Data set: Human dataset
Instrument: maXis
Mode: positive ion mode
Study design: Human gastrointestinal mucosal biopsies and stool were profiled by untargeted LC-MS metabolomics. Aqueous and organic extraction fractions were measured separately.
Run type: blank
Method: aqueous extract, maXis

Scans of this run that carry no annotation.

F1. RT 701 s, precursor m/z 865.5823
{"mz": [123.1159,137.1337,140.0321,150.9757,158.9301,163.0766,163.1578,177.1539,179.1796,185.0771,219.1057,247.2389,265.2494,265.9749,267.2656,285.9156,340.2684,341.3031,342.3102,378.1510,427.3871,456.1058,471.1107,532.4118,551.1866,566.0983,602.5280,603.5210,604.5371,604.9374,605.5489,605.6594,606.5522,607.5574,665.5196,789.8937],
 "intensity": [10.75,23.80,11.71,11.13,10.75,11.52,13.05,11.90,12.48,14.39,10.75,18.81,11.32,13.05,32.64,13.24,10.75,16.50,16.13,11.52,12.29,12.09,12.09,12.48,11.13,13.82,16.70,38.38,36.84,11.13,100.00,11.13,38.38,20.15,12.48,12.29]}

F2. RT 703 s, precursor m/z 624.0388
{"mz": [331.9538,333.9468,393.9717,413.9735,415.9702,455.9868,457.9821,475.9964,477.9877,478.9926,540.0047,541.0097,558.0156,622.0292,624.0323],
 "intensity": [2.90,2.30,5.11,2.55,3.72,3.18,2.19,4.71,7.73,2.36,15.67,2.76,6.14,100.00,3.19]}

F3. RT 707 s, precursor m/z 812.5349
{"mz": [94.8969,97.0369,97.0996,119.0911,124.9960,128.0632,133.1033,165.1621,184.0721,207.9961,253.0836,299.1534,345.2722,346.2306,354.2968,376.2869,398.1095,448.3322,480.7940,518.7998,527.7711,551.5098,552.4193,552.4987,590.3834,607.5448,627.5336,628.5389,629.5460,630.5503,631.5653,631.6181,643.1176,706.2081,769.9982,798.6608],
 "intensity": [9.66,10.31,9.99,13.21,9.50,11.60,9.18,9.99,100.00,21.74,12.56,10.31,10.95,9.66,9.50,9.82,10.14,9.18,9.82,9.50,9.99,12.72,10.63,9.18,9.82,9.18,11.43,11.76,30.27,28.49,10.31,9.50,9.66,9.50,14.98,9.34]}

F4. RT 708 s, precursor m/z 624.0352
{"mz": [331.9520,351.9578,393.9695,415.9728,455.9891,475.9886,477.9856,540.0035,558.0164,622.0287,624.0400],
 "intensity": [2.42,2.62,5.04,2.59,4.01,4.43,7.14,13.59,6.27,100.00,4.77]}

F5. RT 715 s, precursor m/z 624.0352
{"mz": [331.9513,351.9594,393.9665,413.9775,415.9727,455.9884,475.9932,477.9883,540.0064,541.0060,558.0188,622.0286,624.0367],
 "intensity": [2.20,2.77,4.24,2.38,2.47,5.81,3.11,6.91,17.24,2.22,4.52,100.00,4.24]}

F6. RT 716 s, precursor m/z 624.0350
{"mz": [289.9417,331.9570,393.9714,415.9716,455.9892,475.9908,477.9892,540.0051,541.0065,558.0128,622.0287,624.0318],
 "intensity": [2.22,3.61,2.98,4.28,3.83,2.53,5.06,15.98,2.74,4.73,100.00,2.64]}

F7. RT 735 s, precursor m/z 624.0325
{"mz": [289.9427,331.9530,351.9611,393.9709,413.9760,415.9736,455.9840,475.9922,477.9878,540.0048,541.0093,558.0150,622.0295,624.0355],
 "intensity": [2.29,3.79,2.09,5.29,2.28,2.97,3.71,4.48,7.31,16.33,2.68,5.61,100.00,3.73]}

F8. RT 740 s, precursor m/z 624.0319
{"mz": [351.9601,393.9721,413.9760,415.9745,455.9881,475.9929,477.9881,540.0056,558.0108,622.0300,624.0350],
 "intensity": [2.02,5.22,2.14,2.38,2.89,4.00,8.01,17.87,5.73,100.00,5.00]}

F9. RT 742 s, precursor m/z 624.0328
{"mz": [289.9411,331.9563,393.9699,413.9759,415.9715,455.9857,475.9934,477.9883,540.0035,541.0062,558.0177,622.0293,624.0359],
 "intensity": [2.02,3.20,4.97,2.85,3.01,3.45,4.59,7.11,14.64,2.73,5.85,100.00,3.63]}

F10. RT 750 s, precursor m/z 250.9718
{"mz": [97.0995,97.9947,98.9692,113.9662,115.9585,116.9618,117.9626,119.0845,126.9607,131.9722,133.9697,134.9742,136.9838,141.9556,151.9810,152.9545,156.8843,158.9647,160.9537,166.9410,167.9156,168.9247,172.8571,176.9792,182.9898,185.9351,186.9341,190.8981,190.9393,201.8581,206.8941,208.0215,209.9497,210.8926,235.1398,238.9059],
 "intensity": [6.32,5.62,5.32,10.33,100.00,12.24,5.72,5.32,7.22,10.43,19.86,6.22,5.42,5.42,5.52,8.03,6.32,6.52,5.22,6.52,8.33,10.23,5.82,5.72,6.72,9.73,6.72,5.42,10.73,6.72,6.42,6.62,6.72,6.12,6.42,6.12]}

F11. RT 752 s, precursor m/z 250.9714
{"mz": [99.9982,113.9602,115.9597,116.9489,116.9629,117.9573,118.9761,131.9808,133.9688,151.8635,151.9781,155.0102,162.9368,164.8785,167.9207,168.9230,171.9931,181.1365,186.0381,188.9373,188.9723,189.9408,194.0308,195.1232,198.9514,201.8678,201.9542,203.9335,206.9164,207.8811,208.8538,208.9515,209.9497,210.9619,226.0566,227.9614],
 "intensity": [6.61,20.20,100.00,7.73,7.98,10.35,9.35,11.47,31.91,7.60,8.36,7.98,7.60,7.98,8.23,10.85,8.85,7.48,6.61,8.73,7.98,9.23,9.10,8.48,7.98,10.97,7.48,7.10,7.60,6.73,6.98,7.35,6.86,6.86,7.86,8.61]}

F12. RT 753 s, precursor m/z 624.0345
{"mz": [393.9695,413.9763,415.9721,455.9899,475.9930,477.9893,540.0063,558.0196,622.0302,624.0307],
 "intensity": [4.03,2.11,2.73,3.21,4.64,7.26,14.22,6.14,100.00,3.67]}

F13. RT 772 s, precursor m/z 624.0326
{"mz": [331.9523,393.9730,413.9762,415.9750,455.9867,475.9893,477.9872,540.0049,541.0085,558.0139,622.0293,624.0286],
 "intensity": [2.83,5.10,2.55,3.47,3.88,2.99,7.08,17.68,2.80,5.94,100.00,2.72]}

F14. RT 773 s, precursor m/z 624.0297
{"mz": [331.9515,393.9690,413.9779,415.9730,455.9859,457.9833,475.9911,477.9908,540.0058,541.0096,558.0168,622.0289,624.0320],
 "intensity": [4.24,5.18,3.01,3.32,5.90,2.41,5.63,7.05,16.06,2.93,7.86,100.00,3.44]}

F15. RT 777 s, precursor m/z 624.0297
{"mz": [331.9530,393.9730,413.9747,415.9744,455.9871,475.9940,477.9886,540.0064,541.0025,558.0151,622.0292,624.0363],
 "intensity": [2.89,5.26,3.29,2.96,2.53,5.66,6.52,18.69,2.84,5.94,100.00,3.05]}

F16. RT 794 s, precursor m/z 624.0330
{"mz": [331.9514,393.9716,413.9791,415.9714,455.9874,475.9905,477.9863,540.0043,541.0092,558.0161,622.0287,624.0327],
 "intensity": [2.40,4.32,3.04,3.03,3.31,4.04,7.26,17.92,2.46,5.75,100.00,2.83]}

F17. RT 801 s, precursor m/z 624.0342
{"mz": [289.9417,331.9536,393.9697,413.9744,415.9692,455.9881,475.9895,477.9884,540.0069,541.0059,558.0134,622.0292,624.0322],
 "intensity": [2.19,2.89,3.62,2.90,2.08,3.77,3.93,8.17,17.00,3.36,5.91,100.00,4.17]}

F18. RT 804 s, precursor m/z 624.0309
{"mz": [289.9422,331.9554,351.9603,393.9695,413.9780,415.9706,455.9870,475.9934,477.9918,540.0070,541.0064,558.0144,622.0291,624.0319],
 "intensity": [2.60,2.61,2.23,4.10,2.16,3.02,4.01,7.29,6.45,17.20,2.13,5.62,100.00,2.38]}

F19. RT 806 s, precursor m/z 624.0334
{"mz": [331.9518,393.9698,413.9777,415.9739,455.9821,475.9918,477.9880,540.0059,541.0087,558.0174,622.0293,624.0359],
 "intensity": [2.97,4.88,2.81,2.94,3.06,4.23,6.39,14.33,2.18,6.51,100.00,4.12]}

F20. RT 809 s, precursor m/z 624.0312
{"mz": [351.9653,393.9709,413.9763,415.9733,455.9893,475.9960,477.9908,540.0068,541.0054,558.0165,622.0298,624.0306],
 "intensity": [2.17,3.02,2.69,2.64,4.38,5.48,7.35,16.74,2.16,5.71,100.00,3.63]}

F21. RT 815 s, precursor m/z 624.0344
{"mz": [269.9359,331.9520,393.9696,413.9744,415.9705,455.9887,475.9931,477.9902,540.0038,541.0070,558.0170,622.0286,624.0327],
 "intensity": [2.03,2.67,4.71,4.26,2.66,3.27,4.92,5.47,14.64,2.02,4.37,100.00,3.16]}

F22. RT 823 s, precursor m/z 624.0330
{"mz": [331.9546,351.9612,393.9700,413.9741,415.9699,455.9824,475.9939,477.9895,478.9888,540.0045,541.0082,558.0161,622.0296,624.0350],
 "intensity": [3.67,2.15,4.84,2.98,2.19,5.90,5.56,6.37,2.08,19.54,2.75,5.22,100.00,3.63]}

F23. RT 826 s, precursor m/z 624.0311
{"mz": [331.9524,393.9692,413.9770,415.9695,455.9857,475.9899,477.9914,540.0045,541.0062,558.0185,622.0279,624.0333],
 "intensity": [2.53,5.90,3.58,3.07,3.68,4.57,7.42,16.61,2.06,6.65,100.00,3.14]}

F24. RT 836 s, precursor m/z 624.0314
{"mz": [331.9547,393.9710,413.9784,415.9715,455.9865,475.9922,477.9898,540.0053,558.0151,622.0297,624.0294],
 "intensity": [3.57,5.11,2.55,2.89,4.36,3.46,5.16,16.77,5.78,100.00,4.21]}

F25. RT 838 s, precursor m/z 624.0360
{"mz": [290.9276,331.9475,351.9571,373.9607,393.9698,413.9787,415.9705,416.9568,455.9865,475.9913,477.9883,540.0069,541.0014,558.0157,622.0275,624.0319],
 "intensity": [2.15,2.49,2.45,2.08,3.37,2.86,3.34,2.25,3.56,2.04,7.26,13.33,2.28,4.96,100.00,2.54]}

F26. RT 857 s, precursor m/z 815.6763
{"mz": [52.0262,104.1046,105.0640,125.0002,163.1405,175.9699,184.0699,185.0728,199.0740,204.0845,207.9947,209.9920,245.1450,247.2335,251.8819,264.2774,278.2885,339.2618,341.2882,352.2802,353.2840,367.3281,484.1689,520.8340,561.8912,605.5171,627.5273,629.5350,630.5376,631.5518,633.5668,634.5824,675.6389,681.2182,726.2442,815.6760],
 "intensity": [3.42,4.83,2.49,2.69,3.14,2.49,100.00,11.87,4.75,2.66,4.02,2.45,2.41,2.62,2.49,2.57,3.46,2.66,2.49,5.51,2.53,3.70,2.69,2.45,2.37,2.37,3.34,10.14,6.07,5.99,10.98,3.86,2.53,2.57,2.37,2.57]}

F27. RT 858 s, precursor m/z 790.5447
{"mz": [95.0830,97.0988,109.0949,111.0766,111.1154,121.0986,123.1175,135.1089,139.1082,149.1297,151.1472,153.1273,155.0044,165.1615,168.0076,177.1611,184.0674,265.2510,266.2451,267.2614,297.7467,312.2985,339.2819,341.2965,342.3010,352.2798,353.2792,354.2944,419.2488,422.2742,603.5173,604.4028,605.5374,605.6256,606.5387,607.5414],
 "intensity": [3.43,4.33,2.95,4.12,5.01,6.97,4.16,7.18,2.61,3.95,2.64,4.19,6.52,3.37,3.02,3.30,7.35,7.52,3.33,5.22,2.78,2.58,10.41,8.86,3.50,12.26,3.20,5.26,3.23,2.78,11.19,2.71,100.00,4.77,42.16,8.79]}

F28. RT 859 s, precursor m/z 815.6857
{"mz": [91.0582,111.1122,121.0928,124.9925,137.1326,139.1112,175.1429,184.0697,185.0729,186.0740,197.0458,204.0793,207.9994,242.0333,247.2331,265.2495,300.2948,341.2911,348.1834,354.2816,367.3062,414.2576,474.2392,552.6050,605.5334,606.5312,628.5233,629.5432,630.5421,631.5519,632.5635,633.5693,634.5563,634.5891,656.3139,673.6088],
 "intensity": [3.41,2.62,2.62,2.50,3.02,2.94,2.86,100.00,4.40,6.07,3.85,2.58,4.56,2.74,2.50,2.90,2.98,2.86,2.82,2.70,2.46,2.50,2.50,2.54,4.13,3.41,3.53,9.36,5.00,10.91,8.25,10.44,5.04,4.88,2.70,3.89]}

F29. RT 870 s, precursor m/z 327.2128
{"mz": [109.0961,112.9770,132.9888,142.9686,143.0804,145.0965,149.0157,154.9975,155.0817,155.9617,155.9890,159.0750,161.0818,191.1743,193.0008,196.9922,198.8742,201.0356,204.8498,215.8721,216.9727,220.8569,223.1469,225.0036,230.0074,231.1691,233.8852,235.8762,242.9449,253.0234,285.2624,307.2057,307.8680,309.1702,325.1888,327.2130],
 "intensity": [8.67,8.37,8.07,9.44,8.37,10.96,8.53,8.98,9.59,9.13,8.07,8.37,8.83,9.44,8.07,7.92,8.67,9.59,8.22,9.28,11.26,11.11,8.37,10.81,8.22,8.53,14.61,8.53,9.28,10.05,10.66,8.83,8.83,8.53,19.34,100.00]}

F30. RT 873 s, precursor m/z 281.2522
{"mz": [97.0603,98.1091,105.0742,107.0885,109.1065,116.1122,121.0321,121.1042,123.0389,135.1188,137.0959,138.9150,147.1250,149.0259,149.0633,149.1357,150.0284,151.0346,152.0405,153.1299,181.0572,183.1150,185.0076,189.1592,191.1822,194.0098,211.0874,212.0183,215.9350,240.2769,241.1651,248.2326,252.1218,263.1865,265.2710,266.1357],
 "intensity": [2.40,2.45,2.49,7.13,2.40,2.40,16.70,4.68,2.49,6.45,2.45,3.41,2.78,100.00,2.91,3.67,21.51,2.62,2.45,2.62,2.78,2.49,2.45,2.78,5.44,2.62,2.45,2.74,2.78,2.83,2.62,2.53,2.91,2.36,2.53,3.38]}

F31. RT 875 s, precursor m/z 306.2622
{"mz": [105.0729,107.0907,109.1020,110.1095,119.0909,121.1053,131.0900,133.1054,135.1195,143.0922,145.1054,146.1060,147.1199,149.1362,157.1085,159.1232,160.1243,161.1355,172.1252,173.1400,174.1386,177.1702,178.1751,185.1413,187.1522,199.1537,201.1697,202.1762,211.1546,213.1693,215.1814,229.2032,231.1815,269.2352,287.2455,288.2519],
 "intensity": [18.40,13.71,10.64,8.35,40.38,20.10,9.71,23.51,20.36,10.90,14.99,8.94,25.98,9.37,18.23,35.52,12.87,11.16,9.88,34.84,9.03,9.37,10.14,6.98,9.97,8.18,100.00,14.82,10.39,8.18,10.14,8.77,8.01,19.68,45.48,14.99]}

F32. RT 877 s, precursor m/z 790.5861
{"mz": [95.0877,109.1057,121.1073,123.1207,135.1226,137.1395,149.1366,184.0793,247.2545,249.2650,265.2624,267.2773,339.3004,340.3057,341.3164,352.2963,353.3017,354.3080,421.2940,603.5562,604.5549,605.5718,606.5751,607.5786,608.5770,647.6161],
 "intensity": [4.00,3.01,2.99,5.36,3.16,3.69,2.33,8.44,2.89,3.43,12.62,7.99,7.81,2.84,7.95,10.97,2.68,2.21,2.95,6.26,3.90,100.00,54.30,8.74,2.72,2.86]}

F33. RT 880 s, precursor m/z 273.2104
{"mz": [97.0680,102.0859,105.0636,107.0815,109.0596,119.0815,120.0838,122.1026,129.0674,133.1000,135.0739,137.0898,143.0806,147.0508,147.1080,149.0849,157.0944,171.0670,188.1173,190.1220,201.1218,203.1337,205.1342,205.1560,215.1749,219.1612,229.1546,229.1883,245.1716,255.2076,256.2099,256.2593,258.1819,259.1859,271.1927,273.2103],
 "intensity": [13.16,12.48,11.30,21.08,14.67,10.96,10.96,10.96,10.46,10.79,11.80,11.63,18.55,11.13,10.96,17.20,12.31,10.96,17.71,12.48,12.99,45.19,10.96,11.63,11.13,10.46,10.63,22.27,12.48,19.40,11.47,10.63,11.80,14.33,17.71,100.00]}

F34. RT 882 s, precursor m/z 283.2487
{"mz": [93.0669,95.0828,97.0611,105.0658,107.0733,109.0972,121.0936,123.1078,131.0786,135.1110,137.0611,139.1045,143.0792,145.0954,149.1225,156.0862,159.1111,161.0847,163.1729,165.1542,171.0765,173.1195,177.1207,178.1246,181.0931,183.1033,195.1080,197.1157,201.1163,210.8751,211.1429,229.1877,230.8642,233.8807,243.1635,243.2029],
 "intensity": [45.36,78.12,60.11,72.66,53.03,65.58,75.98,45.36,78.12,59.57,37.70,39.36,55.76,55.76,53.56,44.26,54.64,91.80,38.79,66.65,79.79,72.12,91.26,60.11,39.89,63.38,52.44,42.63,100.00,50.29,47.53,38.26,57.91,59.03,54.64,66.65]}

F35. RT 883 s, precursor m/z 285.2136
{"mz": [107.0866,111.0772,115.0554,117.0693,119.0835,121.1012,123.1142,128.0614,133.1002,135.0770,141.0651,145.0957,155.0848,159.1102,161.0925,161.1270,165.1211,171.1125,173.0963,173.1226,177.1212,183.1113,184.0755,185.1280,187.1126,189.1670,191.1388,199.1122,200.1452,203.1331,213.1581,215.1362,217.1514,243.1984,283.1974,285.2138],
 "intensity": [9.15,8.13,8.20,7.75,11.94,7.94,6.61,7.56,6.80,7.62,10.36,7.18,7.75,7.56,10.74,12.90,7.50,12.83,6.61,6.73,10.04,7.37,6.48,8.70,7.37,6.29,9.09,7.31,6.73,6.99,6.41,9.21,9.91,6.61,7.37,100.00]}

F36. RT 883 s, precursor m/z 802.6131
{"mz": [76.0883,97.0989,99.0751,107.0775,108.0382,127.1458,135.1156,137.1256,165.1703,167.1741,184.0684,185.0735,204.0801,216.0581,256.0674,265.2455,274.0883,308.2911,339.2813,395.3313,397.3749,425.3109,605.5264,606.5350,616.5381,618.5300,619.5361,620.5410,659.5847,660.5732,661.5961,662.6010,662.7198,663.6003,784.3845,802.6235],
 "intensity": [5.27,8.32,4.98,5.65,5.87,5.20,8.84,10.33,4.98,5.57,100.00,11.07,6.91,5.42,5.05,13.60,9.58,8.17,6.02,5.20,5.65,5.20,27.71,5.87,5.42,5.13,14.64,10.40,22.66,17.02,62.21,30.15,5.57,7.43,5.65,7.21]}

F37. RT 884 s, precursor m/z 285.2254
{"mz": [91.0578,93.0747,105.0723,107.0885,119.0870,121.1027,129.0684,131.0868,135.1191,145.1021,147.1180,157.1021,159.0838,159.1145,161.0945,163.1184,173.1030,173.1339,175.1520,177.1339,183.1183,185.1322,187.1452,189.1334,199.1162,203.1443,213.8938,215.1482,218.1630,227.1842,229.1747,243.1738,243.2156,259.2163,283.2126,285.2263],
 "intensity": [7.18,8.31,8.03,6.28,7.46,6.84,9.67,8.03,9.73,6.34,11.60,8.88,7.98,11.99,14.76,8.65,9.78,7.18,8.48,12.10,6.96,11.37,7.64,9.33,7.13,6.51,7.13,7.07,6.34,6.45,6.90,6.96,6.79,7.92,7.58,100.00]}

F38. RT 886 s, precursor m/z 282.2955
{"mz": [91.0596,105.0793,113.0719,119.0895,121.1020,125.0719,129.0693,131.0894,133.1059,143.0925,146.1090,151.1191,159.1244,160.1034,171.0194,175.1250,175.1619,177.1727,179.0027,181.0296,183.1271,188.1266,197.1461,199.9058,201.1413,215.1595,221.9171,227.8880,236.9090,237.2150,242.1803,252.2171,267.1981,267.2256,268.1987,282.2991],
 "intensity": [50.00,75.34,41.33,94.68,41.99,43.99,42.68,71.34,72.02,100.00,41.33,41.99,98.68,48.00,45.34,72.02,41.99,41.99,41.33,43.99,60.64,43.33,52.00,42.68,47.34,92.68,41.99,41.99,41.33,55.32,58.01,41.33,42.68,41.99,52.69,70.65]}

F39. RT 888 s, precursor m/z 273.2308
{"mz": [97.0798,105.0786,107.0891,109.0704,111.0860,117.0781,119.0883,121.1058,122.0707,123.0864,129.0716,131.0906,133.1070,135.0850,143.0956,145.1066,147.1208,149.1026,149.1370,159.1219,163.1171,163.1520,173.1004,173.1360,174.1181,186.1104,188.1258,189.1322,195.1391,199.1862,201.1720,215.1509,255.2286,258.2026,260.2137,273.2316],
 "intensity": [8.92,10.70,12.26,10.14,13.27,9.70,12.71,16.94,7.58,11.93,12.49,7.69,10.14,26.32,7.92,24.08,12.60,13.60,13.27,25.85,13.49,10.14,13.38,12.71,7.92,7.92,20.63,22.30,8.47,8.36,15.16,13.16,14.72,23.41,9.81,100.00]}

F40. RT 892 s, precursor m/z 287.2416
{"mz": [91.0550,107.0876,109.1024,119.0868,123.0828,123.1180,129.0707,133.1036,135.0827,135.1207,137.0915,143.0874,145.1061,147.1192,149.1013,149.1337,151.1151,157.1036,159.1175,161.1003,161.1350,163.1128,171.1220,173.1315,175.1525,177.1273,179.1466,185.1395,187.1483,199.1490,213.1653,214.1674,230.2072,269.2339,285.2253,287.2409],
 "intensity": [9.92,15.43,30.35,16.17,10.09,14.34,12.68,16.26,12.84,14.26,19.26,11.76,14.93,12.01,12.18,18.26,13.60,11.34,11.34,10.01,16.85,11.09,11.51,14.18,15.17,17.18,10.01,11.18,15.67,10.26,15.17,11.43,10.93,13.10,22.85,100.00]}
